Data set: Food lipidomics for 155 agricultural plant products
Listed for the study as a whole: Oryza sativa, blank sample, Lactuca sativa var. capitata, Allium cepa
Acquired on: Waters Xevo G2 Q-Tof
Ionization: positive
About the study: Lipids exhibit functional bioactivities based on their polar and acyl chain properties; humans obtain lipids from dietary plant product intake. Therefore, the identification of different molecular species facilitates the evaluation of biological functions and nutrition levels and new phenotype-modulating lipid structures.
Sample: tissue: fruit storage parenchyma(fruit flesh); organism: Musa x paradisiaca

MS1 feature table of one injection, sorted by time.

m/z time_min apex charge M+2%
1323.249 12.16 3.3e2 - -
251.188 12.16 2.9e2 - -
1392.330 12.16 2.8e2 - -
167.031 12.17 5.7e2 - -
392.289 12.17 5.6e2 - -
130.046 12.17 4.6e2 - -
142.119 12.17 3.3e2 - -
338.339 12.17 4.8e2 - -
688.499 12.17 3.3e2 - -
690.515 12.17 3.0e2 - -
155.111 12.18 4.2e2 - -
279.154 12.18 5.0e2 - -
125.105 12.18 3.8e2 - -
427.374 12.19 5.7e2 - -
279.160 12.19 5.4e2 - -
1299.231 12.19 5.3e2 - -
129.104 12.19 4.5e2 - -
301.220 12.20 5.3e2 - -
716.526 12.20 3.1e2 - -
1365.314 12.21 3.8e2 1 84
198.161 12.21 2.9e2 - -
125.108 12.21 3.9e2 - -
111.091 12.21 3.9e2 - -
190.959 12.22 8.5e2 - -
183.142 12.22 4.5e2 - -
205.086 12.22 3.9e2 - -
139.121 12.23 3.3e2 - -
167.038 12.24 9.4e2 - -
199.164 12.24 3.1e2 - -
183.150 12.24 4.9e2 - -
142.125 12.24 3.5e2 - -
279.160 12.25 6.7e2 - -
151.123 12.25 4.6e2 - -
167.034 12.25 4.2e2 - -
1366.350 12.26 3.0e2 - -
309.228 12.27 5.5e2 - -
139.124 12.27 4.0e2 - -
183.148 12.27 4.0e2 - -
1297.219 12.27 3.3e2 - -
234.055 12.27 3.0e2 - -
